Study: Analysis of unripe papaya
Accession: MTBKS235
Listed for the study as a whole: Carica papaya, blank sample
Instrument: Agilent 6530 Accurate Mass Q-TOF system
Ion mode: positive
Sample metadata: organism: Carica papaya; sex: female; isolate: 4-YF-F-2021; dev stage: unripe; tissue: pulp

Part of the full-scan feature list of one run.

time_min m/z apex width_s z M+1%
0.78 922.010 1.7e5 1 1 20
0.78 121.051 1.8e4 1 - -
0.80 158.965 5.4e3 5 1 13
0.90 127.072 7.8e3 45 - -
1.43 158.965 6.7e3 47 - -
1.55 308.216 5.3e3 7 1 20
1.56 470.268 4.5e3 6 1 29
1.62 226.987 6.7e3 6 - -
1.62 200.938 9.7e3 6 - -
1.62 383.927 4.2e3 5 - -
1.62 241.002 2.9e4 6 - -
1.62 265.014 2.3e4 6 - -
1.62 66.019 1.5e4 7 - -
1.62 413.210 9.6e3 9 - -
1.62 199.940 9.2e3 6 - -
1.62 270.944 5.0e3 6 - -
1.62 400.902 4.7e3 5 - -
1.63 127.023 1.1e5 7 - -
1.63 151.034 1.0e5 7 1 20
1.63 168.049 5.9e4 7 1 20
1.63 143.001 5.5e4 7 - -
1.63 183.962 1.7e4 6 - -
1.63 243.001 9.8e3 6 - -
1.63 266.015 9.1e3 6 - -
1.63 268.946 7.5e3 6 - -
1.63 223.988 1.1e5 6 - -
1.63 111.009 3.9e4 7 - -
1.63 224.989 3.6e4 6 - -
1.63 225.986 3.6e4 6 - -
1.63 239.965 3.2e4 6 - -
1.63 282.029 1.4e4 6 - -
1.63 241.998 1.1e4 6 - -
1.63 267.012 7.6e3 6 1 24
1.63 184.025 7.1e3 6 - -
1.63 167.011 5.3e3 7 - -
1.63 426.901 5.2e3 5 - -
1.63 283.029 5.0e3 6 - -
1.63 314.917 4.7e3 5 - -
1.64 84.960 8.6e4 7 - -
1.64 182.961 6.1e4 6 - -
1.64 198.939 5.7e4 6 - -
1.64 128.024 2.0e4 7 - -
1.64 214.915 1.9e4 6 - -
1.64 184.960 1.8e4 6 - -
1.64 185.064 1.5e4 7 - -
1.64 312.918 1.2e4 5 - -
1.64 398.904 7.4e3 5 - -
1.64 382.926 6.9e3 5 - -
1.64 283.031 5.0e3 2 - -
1.64 110.008 2.0e5 7 - -
1.64 256.980 1.5e4 6 - -
1.64 328.896 7.4e3 5 1 21
1.64 442.877 5.9e3 5 1 35
1.65 125.986 9.6e4 7 - -
1.65 112.006 3.8e4 7 - -
1.65 251.158 1.9e4 8 1 15
1.65 68.983 1.4e4 7 - -
1.65 384.924 5.5e3 6 - -
1.65 129.021 1.6e4 7 - -
1.65 296.942 4.6e3 5 - -
1.65 68.017 4.3e3 7 - -
1.66 255.938 9.7e3 7 - -
1.66 284.028 4.6e3 6 - -
1.66 83.034 4.8e3 7 - -
1.67 272.953 4.7e3 7 - -
1.68 293.180 1.7e4 7 - -
1.69 131.128 1.7e4 6 1 9
1.72 158.966 5.9e3 7 - -
1.72 307.195 5.5e3 6 - -
1.72 350.226 6.5e3 6 - -
1.73 309.163 2.2e4 4 1 18
1.73 147.112 2.1e4 4 1 10
1.73 326.125 3.1e4 3 1 17
1.73 130.086 7.7e3 4 - -
1.74 218.101 7.2e3 2 - -
1.74 264.106 4.5e3 3 - -
1.74 145.143 4.2e3 6 - -
1.74 318.128 1.1e4 3 - -
1.75 308.115 9.4e3 3 - -
1.75 156.075 9.4e3 3 - -
1.75 351.211 8.6e3 7 - -
1.75 175.118 3.5e4 4 1 10
1.75 164.073 1.8e4 4 1 11
1.75 300.117 4.9e3 3 - -
1.75 102.055 4.7e3 4 - -
1.76 189.158 3.8e4 4 1 12
1.76 337.169 7.2e3 4 1 20
1.79 302.062 1.4e4 6 - -
1.79 320.864 6.0e3 4 1 23
1.79 494.807 4.6e3 3 - -
1.79 251.029 4.1e3 5 - -
1.80 190.910 1.2e4 4 - -
1.81 274.872 4.2e4 3 1 4
1.81 510.780 1.4e4 3 1 9
1.81 426.819 9.5e3 4 - -
1.81 258.898 7.7e3 4 - -
1.81 122.924 1.0e5 4 1 2
1.81 290.846 9.8e4 3 1 4
1.81 526.754 2.5e4 3 1 7
1.81 442.793 2.1e4 3 1 7
1.81 358.833 1.3e4 3 - -
1.81 610.716 1.0e4 3 1 11
1.81 678.702 6.3e3 3 1 12
1.81 626.691 5.3e3 3 - -
1.82 206.885 5.2e4 3 1 3
1.82 458.768 2.0e4 3 1 8
1.82 594.741 7.1e3 3 1 9
1.82 374.805 5.9e3 3 - -
1.82 694.677 5.7e3 3 1 17
1.82 360.830 4.5e3 3 - -
1.82 542.728 2.6e4 3 1 8
1.82 374.807 5.5e3 2 - -
1.83 612.799 7.1e3 2 1 12
1.84 460.850 8.1e3 2 1 9
1.84 360.918 7.8e3 2 1 12
1.84 444.877 6.7e3 2 - -
1.84 544.808 5.7e3 1 1 15
1.84 292.931 2.2e4 2 1 7
1.84 376.893 1.0e4 2 1 8
1.84 454.984 8.3e3 2 1 19
1.84 538.946 5.2e3 2 - -
1.84 276.956 4.7e3 2 - -
1.85 208.971 8.6e4 2 1 5
1.85 262.067 4.4e4 3 1 10
1.85 192.997 1.3e4 2 - -
1.85 380.091 5.3e3 6 - -
1.85 462.940 4.3e3 1 - -
1.85 371.023 3.7e4 2 1 12
1.85 378.979 3.5e4 1 1 12
1.85 541.032 1.5e4 1 1 21
1.85 363.005 7.7e3 1 1 15
1.85 525.057 7.2e3 2 1 20
1.86 381.077 1.3e4 3 1 18
1.86 355.049 1.1e4 2 - -
1.86 276.046 1.3e4 2 - -
1.87 171.016 4.3e4 2 1 6
1.87 155.042 1.4e4 2 - -
1.87 222.028 1.3e4 3 - -
1.87 185.032 1.0e4 1 1 10
1.87 304.077 6.6e3 2 1 14
1.87 298.991 5.0e3 2 - -
1.87 333.068 3.2e5 2 1 11
1.87 317.093 4.1e4 2 - -
1.87 347.083 2.0e4 2 1 16
1.87 326.126 1.4e4 2 1 15
1.87 337.169 1.4e4 2 1 19
1.87 665.127 5.5e3 2 1 33
1.87 306.059 4.4e3 2 - -
1.87 649.150 4.3e3 2 1 27
1.87 455.112 4.1e3 3 1 27
1.87 206.101 1.3e4 3 1 14
1.88 224.111 4.4e4 3 1 10
1.88 393.089 6.8e3 5 1 15
1.88 304.146 4.5e3 3 - -
1.88 449.133 5.8e3 2 1 32
1.89 133.060 6.3e5 5 - -
1.89 116.034 3.5e4 5 1 7
1.89 611.185 1.1e4 3 1 39
1.89 221.083 6.5e3 6 - -
1.89 643.135 5.1e3 3 1 32
1.89 184.072 7.2e4 5 1 6
1.89 87.055 4.4e4 4 - -
1.89 134.057 4.1e4 6 1 12
1.89 88.042 8.0e3 5 - -
1.90 74.024 1.1e4 4 - -
1.90 202.070 5.0e3 6 - -
1.91 220.080 6.6e4 6 - -
1.91 297.116 3.9e4 7 - -
1.91 238.090 3.1e4 6 1 11
1.91 250.094 1.3e4 6 - -
1.91 242.067 4.6e3 7 - -
1.91 415.056 4.2e3 4 - -
1.91 295.112 1.7e6 7 - -
1.91 277.102 3.6e5 6 1 13
1.91 147.076 2.2e5 5 - -
1.91 259.091 2.1e5 7 1 12
1.91 130.049 1.4e5 6 - -
1.91 84.044 9.5e3 7 - -
1.91 258.108 6.4e3 6 - -
1.92 211.070 3.0e4 7 - -
1.92 194.044 5.4e3 7 - -
1.92 218.066 7.1e3 6 - -
1.92 296.115 2.1e5 7 - -
1.92 131.052 8.6e3 7 - -
1.93 481.078 4.7e3 7 1 29
1.94 120.065 1.3e4 6 1 9
1.94 225.086 4.4e3 6 - -
1.94 309.128 6.8e5 7 - -
1.94 252.106 3.6e4 7 1 12
1.94 279.115 1.3e4 1 - -
1.94 291.117 5.5e4 7 - -
1.94 234.096 2.8e4 6 - -
1.95 274.100 6.8e3 2 - -
1.95 241.079 4.6e3 7 - -
1.95 228.085 4.1e3 7 - -
1.95 283.111 7.4e3 8 - -
1.95 102.055 4.3e3 6 - -
1.96 475.174 7.3e4 4 - -
1.96 265.103 1.8e4 6 - -
1.96 561.041 5.9e3 4 1 32
1.96 246.096 5.8e3 6 - -
1.96 432.168 4.7e3 4 - -
1.96 269.122 4.7e3 4 - -
1.96 418.153 4.1e3 5 - -
1.97 266.122 1.6e6 6 1 12
1.97 248.111 2.1e5 6 1 12
1.97 148.061 1.1e5 6 1 6
1.97 282.113 5.4e4 6 - -
1.97 476.165 3.9e4 4 1 21
1.97 273.103 3.0e4 7 - -
1.97 230.100 1.0e4 6 - -
1.97 274.094 7.4e3 2 - -
1.97 428.173 4.5e3 8 - -
1.97 328.105 8.1e3 6 1 20
1.97 446.183 7.1e3 5 - -
1.97 310.120 1.9e5 7 1 15
1.97 264.106 1.5e4 6 - -
1.97 382.081 1.0e4 7 - -
1.98 383.082 7.8e3 7 - -
1.98 292.104 3.3e4 6 1 16
1.98 490.173 2.4e4 5 1 22
1.98 637.225 4.7e3 4 - -
1.99 247.089 6.9e3 8 - -
1.99 162.077 4.7e3 7 - -
1.99 712.194 4.7e3 4 - -
2.00 381.077 7.1e4 7 - -
2.00 365.103 1.9e4 7 1 14
2.00 522.199 1.5e4 4 1 22
2.00 533.152 8.2e3 5 2 41
2.00 704.207 7.2e3 4 - -
2.00 236.111 2.6e4 6 - -
2.00 271.079 1.0e4 5 - -
2.00 342.137 9.1e3 4 - -
2.01 325.110 6.5e4 6 1 16
2.01 198.096 3.9e4 7 - -
2.01 219.025 2.5e4 8 1 8
2.01 204.085 1.6e4 8 - -
2.01 696.219 1.1e4 5 2 68
2.01 543.130 9.0e3 4 1 22
2.01 280.107 4.6e3 6 - -
2.01 218.097 4.6e3 4 - -
2.01 241.073 4.1e3 4 - -
2.01 261.068 3.9e4 6 - -
2.01 203.051 1.6e4 10 - -
2.01 525.163 1.5e4 5 2 56
2.01 354.607 7.0e3 7 2 67
2.01 367.164 4.4e3 5 - -
2.02 360.148 1.4e5 6 1 14
2.02 262.077 5.1e3 4 - -
2.02 109.028 4.5e3 8 - -
2.02 127.038 7.8e4 7 - -
2.02 163.059 3.3e4 7 1 8
2.02 289.088 2.5e4 6 - -
2.02 343.122 1.7e4 6 - -
2.02 177.061 1.5e4 5 - -
2.02 160.095 9.1e3 5 - -
2.02 307.101 7.8e3 6 - -
2.02 115.039 5.5e3 8 - -
2.02 370.081 4.9e3 7 - -
2.02 168.064 4.8e3 7 - -
2.02 697.220 4.7e3 4 2 44
2.02 145.049 5.1e4 7 - -
2.02 69.034 1.3e4 6 - -
2.02 362.095 8.7e3 7 2 33
2.03 138.054 5.5e5 5 1 7
2.03 354.106 1.7e4 7 1 27
2.03 805.177 8.4e3 7 1 42
2.03 541.138 7.2e3 6 - -
2.03 180.085 6.3e4 7 1 8
2.03 85.028 3.6e4 8 - -
2.03 97.028 1.1e4 7 - -
2.03 99.043 9.0e3 7 - -
2.03 117.073 8.0e3 5 - -
2.03 128.044 6.1e3 4 - -
2.03 323.142 5.5e3 5 - -
2.04 273.083 2.3e4 6 - -
2.04 363.110 4.2e3 9 - -
2.04 144.064 4.2e3 17 - -
2.04 186.075 5.7e3 10 - -
2.04 116.070 1.2e5 5 - -
2.05 260.107 7.9e3 6 - -
2.05 274.084 6.7e3 5 2 21
2.05 281.070 1.0e4 9 2 25
2.06 70.065 2.7e4 6 - -
2.06 290.078 1.4e4 13 - -
2.06 273.582 8.6e3 9 1 16
2.06 282.088 2.4e4 5 2 34
2.06 339.163 2.0e4 8 - -
2.06 348.068 1.2e4 6 1 18
2.06 200.044 1.1e4 11 2 17
2.07 192.055 1.8e4 8 - -
2.07 175.106 9.7e5 5 1 8
2.07 337.158 7.5e5 9 1 15
2.07 463.067 5.6e3 12 - -
2.08 319.148 7.5e4 9 1 15
2.08 112.075 3.1e4 5 1 9
2.08 278.120 3.0e4 8 - -
2.08 134.076 6.8e3 4 - -
2.08 275.157 5.6e3 8 1 20
2.08 192.555 5.6e3 8 - -
2.09 301.137 1.1e4 9 - -
2.09 129.101 9.8e3 5 - -
2.09 183.049 9.4e3 14 2 29
2.09 349.205 8.3e3 4 1 21
2.09 253.116 1.7e4 10 1 17
2.09 294.172 1.5e4 8 - -
2.09 114.090 9.3e3 5 - -
2.10 131.117 4.2e4 5 1 8
2.10 481.073 7.4e3 11 - -
2.11 293.169 1.0e5 8 - -
2.12 297.134 6.6e3 10 - -
2.14 296.131 5.0e4 11 - -
2.14 193.066 4.7e3 3 - -
2.15 150.077 1.1e4 4 - -
2.15 193.058 4.7e3 10 - -
2.18 307.147 1.6e4 6 1 19
2.19 174.075 1.7e4 5 - -
2.20 282.091 7.5e3 1 - -
2.20 242.086 6.0e3 9 - -
2.21 367.167 4.8e3 5 - -
2.22 368.153 1.1e4 6 - -
2.23 141.958 5.2e3 8 - -
2.25 408.193 4.1e3 5 - -
2.26 189.122 1.1e4 5 - -
2.26 216.121 1.7e4 4 - -
2.26 294.117 7.2e3 4 - -
2.26 280.137 5.7e5 5 1 12
2.26 262.127 1.6e5 5 1 13
2.26 177.036 9.5e3 3 - -
2.26 369.009 5.9e3 7 - -
2.26 261.081 5.5e3 2 - -
2.26 469.133 4.5e3 4 2 43
2.27 72.081 4.6e4 4 1 5
2.27 337.059 1.0e4 8 - -
2.27 130.087 9.7e3 4 - -
2.27 410.166 5.4e3 5 1 21
2.27 118.086 1.2e5 4 1 7
2.27 314.090 1.5e4 4 1 17
2.27 200.126 1.4e4 4 1 12
2.27 351.173 9.2e3 8 - -
2.27 242.136 8.9e3 3 1 23
2.27 250.126 7.8e3 5 - -
2.27 244.117 7.4e3 5 1 20
2.27 146.093 5.2e3 3 - -
2.27 218.135 5.1e3 4 - -
2.27 234.130 4.6e3 5 - -
2.27 381.181 4.2e3 5 - -
2.28 308.089 5.4e4 4 - -
2.28 470.140 2.4e4 5 - -
2.28 291.018 1.7e4 16 1 23
2.28 388.108 7.9e3 5 2 34
2.28 321.960 8.1e3 8 - -
2.28 229.972 7.5e3 5 - -
2.28 471.125 5.6e3 3 - -
2.28 264.129 4.1e3 4 - -
2.28 274.090 4.9e4 6 1 13
2.28 256.125 2.1e4 4 - -
2.28 409.180 6.2e3 5 - -
2.28 307.085 6.1e3 5 - -
2.28 310.114 4.5e3 4 - -
2.28 322.967 4.3e3 5 - -
2.29 243.060 1.2e4 5 - -
2.29 309.115 9.3e3 2 - -
2.29 227.145 7.8e3 5 1 16
2.29 293.013 5.5e3 8 1 18
2.30 226.142 5.7e4 5 - -
2.30 306.996 4.4e3 7 - -
2.31 206.065 1.8e4 9 - -
2.31 268.097 5.3e3 2 - -
2.32 310.119 4.4e3 4 - -
2.32 177.027 4.4e3 11 - -
2.33 309.126 1.2e4 19 - -
2.37 210.024 8.8e3 8 1 25
2.37 349.059 4.6e3 10 1 29
2.38 303.018 1.3e4 9 - -
2.39 241.972 6.2e3 11 - -
2.42 312.109 6.4e3 21 - -
2.42 251.067 5.1e3 7 - -
2.45 229.974 6.8e3 14 - -
2.50 127.070 7.5e3 39 - -
2.54 256.104 5.5e3 9 - -
2.57 256.109 5.1e3 10 1 22
2.58 203.050 4.4e3 14 - -
2.62 210.028 6.7e3 5 - -
2.65 210.023 4.9e3 1 - -
2.75 308.089 1.9e4 9 - -
2.76 309.118 5.2e3 2 - -
2.77 256.116 5.0e3 3 - -
2.80 123.054 7.3e3 13 - -
2.83 274.090 1.9e4 14 1 16
2.87 141.958 9.8e3 37 1 9
2.90 158.965 5.7e3 26 - -
2.93 110.008 7.5e3 31 - -
2.93 470.141 1.1e4 5 1 21
2.94 312.110 4.6e3 8 - -
2.94 388.108 5.1e3 5 2 32
2.96 314.090 9.8e3 3 1 17
2.96 226.142 8.1e4 3 1 14
2.96 250.037 9.1e3 4 - -
2.96 210.059 7.2e3 5 - -
